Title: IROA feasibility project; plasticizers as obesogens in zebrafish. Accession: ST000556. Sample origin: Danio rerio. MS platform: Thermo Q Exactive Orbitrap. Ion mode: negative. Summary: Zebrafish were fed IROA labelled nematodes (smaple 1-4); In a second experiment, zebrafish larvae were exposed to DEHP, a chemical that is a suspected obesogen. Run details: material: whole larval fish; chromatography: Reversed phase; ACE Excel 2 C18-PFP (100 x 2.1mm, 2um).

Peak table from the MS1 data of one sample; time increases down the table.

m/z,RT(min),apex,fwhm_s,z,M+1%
445.177,16.49,2.1e4,90,-,-
163.063,16.50,1.8e4,5,-,-
92.025,16.51,9.2e4,2,-,-
714.508,16.51,9.3e4,23,-,-
455.206,16.52,2.7e4,92,-,-
426.922,16.54,2.3e4,130,-,-
92.025,16.54,1.0e5,2,-,-
715.514,16.55,4.0e4,23,1,33
825.543,16.56,7.1e4,4,-,-
825.554,16.59,7.2e4,14,-,-
499.211,16.59,5.7e4,145,-,-
892.536,16.61,1.9e4,49,-,-
741.527,16.64,3.9e4,19,-,-
740.523,16.66,7.5e4,20,-,-
92.025,16.67,1.5e5,9,-,-
452.921,16.68,6.7e4,243,-,-
297.047,16.68,4.4e4,3,1,25
645.130,16.69,5.0e4,3,1,60
316.075,16.69,1.9e4,3,-,-
655.160,16.69,1.0e5,3,1,54
91.022,16.69,7.9e4,3,-,-
211.046,16.70,2.1e4,7,-,-
384.936,16.74,9.9e4,226,-,-
429.303,16.76,3.9e4,7,-,-
520.909,16.78,3.9e4,254,-,-
92.928,16.80,3.9e4,22,-,-
112.989,16.81,7.2e4,5,-,-
442.893,16.82,4.1e4,124,-,-
364.878,16.82,2.3e4,31,-,-
94.924,16.84,3.0e4,23,-,-
112.955,16.84,2.0e4,40,-,-
82.971,16.85,2.0e4,41,-,-
149.994,16.85,1.3e5,125,-,-
112.998,16.85,7.2e4,1,-,-
374.907,16.85,5.6e4,166,-,-
578.869,16.85,2.1e4,27,-,-
157.011,16.85,2.0e4,48,-,-
92.007,16.86,5.7e4,17,-,-
172.941,16.86,2.0e4,28,-,-
104.954,16.86,1.3e5,113,-,-
240.928,16.86,3.7e4,106,-,-
196.025,16.86,3.2e4,31,-,-
925.383,16.86,2.9e4,65,1,65
137.987,16.86,2.0e4,109,-,-
178.842,16.86,1.9e4,27,-,-
208.014,16.87,2.7e4,34,-,-
100.961,16.87,1.2e5,113,-,-
296.890,16.87,4.1e4,39,-,-
197.963,16.88,6.4e4,27,-,-
308.917,16.88,3.3e4,108,-,-
510.879,16.88,3.1e4,74,-,-
92.007,16.88,5.4e4,1,-,-
121.944,16.89,5.1e4,26,-,-
894.549,16.89,2.9e4,20,1,62
298.886,16.89,2.6e4,36,-,-
238.931,16.89,1.1e5,146,-,-
306.918,16.89,9.9e4,145,-,-
80.974,16.89,3.5e4,157,-,-
89.024,16.89,3.4e4,68,-,-
489.183,16.89,2.6e4,144,-,-
154.037,16.89,2.3e4,28,-,-
92.928,16.90,4.7e4,11,-,-
92.007,16.91,5.7e4,7,-,-
114.990,16.91,4.1e4,333,-,-
119.947,16.91,1.4e5,177,-,-
162.982,16.91,8.1e4,167,-,-
136.863,16.91,7.7e4,173,-,-
155.021,16.91,2.6e4,28,-,-
828.565,16.92,3.9e4,20,-,-
83.036,16.92,2.4e4,34,-,-
118.992,16.92,6.0e4,199,-,-
790.499,16.93,2.2e4,9,1,48
87.008,16.93,2.4e4,21,-,-
96.969,16.94,5.9e4,50,-,-
376.903,16.95,2.0e4,101,-,-
228.902,16.95,2.6e4,27,-,-
827.560,16.96,1.2e5,21,-,-
170.944,16.96,5.6e4,79,-,-
168.989,16.98,2.0e4,33,-,-
763.512,16.98,2.0e4,5,1,47
91.022,16.99,2.2e4,1,-,-
816.528,16.99,2.1e4,15,1,53
112.952,16.99,2.0e4,27,-,-
112.998,17.00,6.6e4,2,-,-
127.015,17.00,2.6e4,19,-,-
748.527,17.00,1.0e5,5,-,-
762.512,17.00,4.4e4,5,-,-
173.926,17.00,2.2e4,4,-,-
138.031,17.02,1.2e5,3,-,-
98.036,17.02,1.2e5,2,-,-
135.068,17.02,1.2e5,2,-,-
151.062,17.02,5.6e4,1,-,-
113.035,17.02,5.4e4,3,-,-
215.068,17.02,5.1e4,1,-,-
190.037,17.02,2.9e4,1,-,-
238.084,17.02,2.8e4,1,-,-
94.041,17.02,1.2e5,5,-,-
174.079,17.02,1.2e5,2,-,-
123.044,17.02,9.9e4,2,-,-
173.059,17.02,8.5e4,2,-,-
126.031,17.02,8.4e4,2,-,-
173.071,17.02,8.2e4,2,-,-
164.034,17.02,5.9e4,2,-,-
213.090,17.02,5.3e4,1,-,-
213.053,17.02,5.3e4,2,-,-
202.073,17.02,5.0e4,2,-,-
187.074,17.02,4.9e4,1,-,-
189.065,17.02,4.1e4,1,-,-
96.020,17.02,3.7e4,3,-,-
111.033,17.02,3.3e4,2,-,-
186.066,17.02,3.2e4,2,-,-
112.028,17.02,3.0e4,2,-,-
201.089,17.02,2.2e4,1,-,-
125.023,17.02,2.1e4,1,-,-
91.017,17.02,2.0e4,1,-,-
211.037,17.02,1.9e4,2,-,-
97.040,17.02,1.5e5,2,-,-
148.039,17.02,1.3e5,2,-,-
82.040,17.02,1.3e5,2,-,-
175.062,17.02,1.1e5,2,-,-
177.042,17.02,7.5e4,2,-,-
163.026,17.02,7.0e4,2,-,-
98.012,17.02,6.7e4,2,-,-
187.050,17.02,6.7e4,2,-,-
148.027,17.02,5.9e4,2,-,-
189.042,17.02,5.8e4,3,-,-
198.066,17.02,5.8e4,1,-,-
225.089,17.02,5.6e4,1,-,-
148.034,17.02,5.0e4,2,-,-
137.023,17.02,4.6e4,1,-,-
236.069,17.02,4.2e4,2,-,-
199.037,17.02,3.8e4,1,-,-
98.024,17.02,3.5e4,2,-,-
204.053,17.02,3.3e4,1,-,-
164.058,17.02,3.2e4,1,-,-
198.054,17.02,2.6e4,1,-,-
225.053,17.02,2.5e4,1,-,-
151.039,17.02,2.3e4,2,-,-
224.081,17.02,2.3e4,2,-,-
250.085,17.02,2.1e4,2,-,-
186.042,17.03,1.5e5,2,-,-
125.035,17.03,1.4e5,4,-,-
209.058,17.03,1.3e5,2,-,-
195.042,17.03,1.3e5,2,-,-
80.025,17.03,1.2e5,4,-,-
136.015,17.03,1.2e5,2,-,-
171.044,17.03,1.1e5,3,-,-
137.047,17.03,1.0e5,2,-,-
200.057,17.03,1.0e5,2,-,-
184.051,17.03,9.4e4,2,-,-
159.043,17.03,9.2e4,3,-,-
185.047,17.03,8.6e4,3,-,-
198.042,17.03,8.2e4,3,-,-
198.078,17.03,8.0e4,4,-,-
84.022,17.03,7.5e4,2,-,-
184.026,17.03,7.1e4,3,-,-
162.043,17.03,7.0e4,2,-,-
187.062,17.03,6.9e4,2,-,-
197.047,17.03,5.8e4,3,-,-
174.055,17.03,5.5e4,1,-,-
210.066,17.03,5.4e4,3,-,-
175.051,17.03,5.3e4,2,-,-
210.053,17.03,5.3e4,2,-,-
162.031,17.03,5.2e4,3,-,-
197.071,17.03,5.2e4,3,-,-
152.046,17.03,5.1e4,2,-,-
224.069,17.03,4.8e4,2,-,-
81.045,17.03,4.7e4,2,-,-
201.053,17.03,4.2e4,2,-,-
222.053,17.03,3.9e4,2,-,-
212.058,17.03,3.7e4,1,-,-
163.039,17.03,3.7e4,2,-,-
214.073,17.03,3.4e4,2,-,-
173.083,17.03,3.2e4,2,-,-
210.042,17.03,3.1e4,2,-,-
78.009,17.03,3.0e4,3,-,-
222.066,17.03,2.8e4,2,-,-
199.050,17.03,2.5e4,1,-,-
147.043,17.03,1.1e5,3,-,-
183.067,17.03,9.6e4,2,-,-
160.027,17.03,9.2e4,2,-,-
223.074,17.03,8.7e4,2,-,-
181.027,17.03,8.0e4,3,-,-
221.059,17.03,7.1e4,2,-,-
164.046,17.03,6.9e4,4,-,-
185.034,17.03,4.7e4,3,-,-
208.050,17.03,4.1e4,2,-,-
176.046,17.03,2.9e4,2,-,-
100.023,17.03,2.9e4,2,-,-
192.053,17.03,2.6e4,1,-,-
221.047,17.03,2.5e4,2,-,-
185.071,17.03,7.9e4,2,-,-
201.066,17.03,2.6e4,2,-,-
191.057,17.03,2.5e4,2,-,-
185.083,17.03,2.3e4,2,-,-
196.038,17.04,3.2e4,1,-,-
179.036,17.04,1.5e5,2,-,-
208.063,17.04,1.1e5,3,-,-
77.014,17.04,9.7e4,5,-,-
94.029,17.04,4.1e4,3,-,-
192.044,17.04,3.8e4,3,-,-
160.015,17.04,3.4e4,3,-,-
100.006,17.04,3.4e4,2,-,-
211.063,17.04,2.9e4,2,-,-
209.047,17.04,2.5e4,3,-,-
169.028,17.04,8.1e4,3,-,-
193.051,17.04,7.4e4,2,-,-
181.040,17.04,7.0e4,3,-,-
179.024,17.04,5.8e4,2,-,-
187.038,17.04,2.0e4,2,-,-
104.038,17.05,1.5e5,3,-,-
171.031,17.05,1.5e5,3,-,-
153.033,17.05,1.4e5,2,-,-
138.010,17.05,1.4e5,2,-,-
156.057,17.05,1.3e5,3,-,-
115.018,17.05,1.3e5,4,-,-
153.020,17.05,1.1e5,3,-,-
166.041,17.05,1.1e5,2,-,-
192.032,17.05,1.1e5,3,-,-
135.020,17.05,1.0e5,3,-,-
183.031,17.05,9.8e4,3,-,-
195.056,17.05,9.8e4,3,-,-
193.039,17.05,9.3e4,3,-,-
206.047,17.05,9.0e4,2,-,-
139.030,17.05,9.0e4,3,-,-
167.024,17.05,8.2e4,3,-,-
207.042,17.05,8.0e4,3,-,-
152.013,17.05,7.9e4,2,-,-
180.044,17.05,7.9e4,2,-,-
152.025,17.05,7.8e4,2,-,-
169.015,17.05,7.7e4,2,-,-
191.036,17.05,7.5e4,1,-,-
164.026,17.05,7.4e4,2,-,-
152.939,17.05,7.2e4,2,-,-
182.060,17.05,6.8e4,2,-,-
166.028,17.05,6.7e4,2,-,-
148.015,17.05,6.6e4,3,-,-
101.014,17.05,6.6e4,3,-,-
79.006,17.05,6.6e4,1,-,-
207.055,17.05,6.4e4,2,-,-
108.949,17.05,5.8e4,2,-,-
178.028,17.05,5.8e4,1,-,-
210.079,17.05,5.6e4,2,-,-
168.021,17.05,5.5e4,2,-,-
220.063,17.05,5.2e4,2,-,-
194.035,17.05,5.0e4,3,-,-
195.031,17.05,4.9e4,2,-,-
193.027,17.05,4.9e4,3,-,-
109.016,17.05,4.8e4,3,-,-
84.009,17.05,4.7e4,16,-,-
171.934,17.05,4.6e4,2,-,-
174.031,17.05,4.2e4,3,-,-
190.016,17.05,3.9e4,2,-,-
205.052,17.05,3.7e4,2,-,-
233.058,17.05,3.6e4,2,-,-
235.074,17.05,3.4e4,3,-,-
180.019,17.05,3.4e4,2,-,-
171.019,17.05,3.4e4,3,-,-
178.041,17.05,3.2e4,1,-,-
204.031,17.05,3.1e4,1,-,-
220.051,17.05,2.7e4,3,-,-
211.050,17.05,2.7e4,2,-,-
164.013,17.05,2.6e4,1,-,-
224.058,17.05,2.6e4,2,-,-
207.068,17.05,2.5e4,1,-,-
194.060,17.05,2.5e4,2,-,-
203.058,17.05,2.3e4,3,-,-
231.042,17.05,2.3e4,1,-,-
188.047,17.05,2.3e4,2,-,-
96.009,17.05,7.0e4,3,-,-
195.068,17.05,4.1e4,3,-,-
124.944,17.05,3.7e4,1,-,-
218.047,17.05,3.7e4,2,-,-
219.042,17.05,3.2e4,2,-,-
199.063,17.05,3.1e4,2,-,-
205.039,17.05,2.8e4,1,-,-
207.032,17.05,2.2e4,1,-,-
133.945,17.05,4.1e4,1,-,-
232.063,17.05,2.2e4,2,-,-
205.027,17.05,2.1e4,2,-,-
234.054,17.05,1.9e4,3,-,-
135.056,17.05,1.9e4,3,-,-
112.006,17.06,9.7e4,2,-,-
147.020,17.06,8.5e4,3,-,-
126.022,17.06,8.4e4,2,-,-
168.056,17.06,7.2e4,3,-,-
76.006,17.06,6.4e4,4,-,-
122.012,17.06,3.9e4,3,-,-
136.028,17.06,3.7e4,4,-,-
186.054,17.06,3.3e4,3,-,-
209.070,17.06,3.0e4,2,-,-
125.031,17.06,2.7e4,3,-,-
74.003,17.06,2.7e4,1,-,-
222.078,17.06,2.5e4,3,-,-
112.019,17.06,2.1e4,1,-,-
109.934,17.06,2.0e4,2,-,-
85.004,17.06,1.1e5,8,-,-
83.001,17.06,2.6e4,1,-,-
111.937,17.06,2.1e4,2,-,-
122.072,17.07,2.6e4,1,-,-
110.007,17.07,1.8e4,3,-,-
112.015,17.07,3.5e4,5,-,-
165.020,17.08,1.2e5,1,-,-
117.010,17.08,8.5e4,1,-,-
179.036,17.08,8.2e4,1,-,-
112.007,17.08,7.9e4,1,-,-
166.041,17.08,5.8e4,1,-,-
206.047,17.08,3.8e4,1,-,-
168.056,17.08,3.4e4,1,-,-
112.023,17.08,2.4e4,2,-,-
96.032,17.09,8.5e4,3,-,-
122.032,17.09,3.0e4,2,-,-
87.019,17.09,7.2e4,5,-,-
91.005,17.11,5.2e4,3,-,-
105.009,17.11,2.9e4,3,-,-
102.022,17.11,4.7e4,2,-,-
115.051,17.14,3.0e4,8,-,-
80.974,17.14,2.8e4,10,-,-
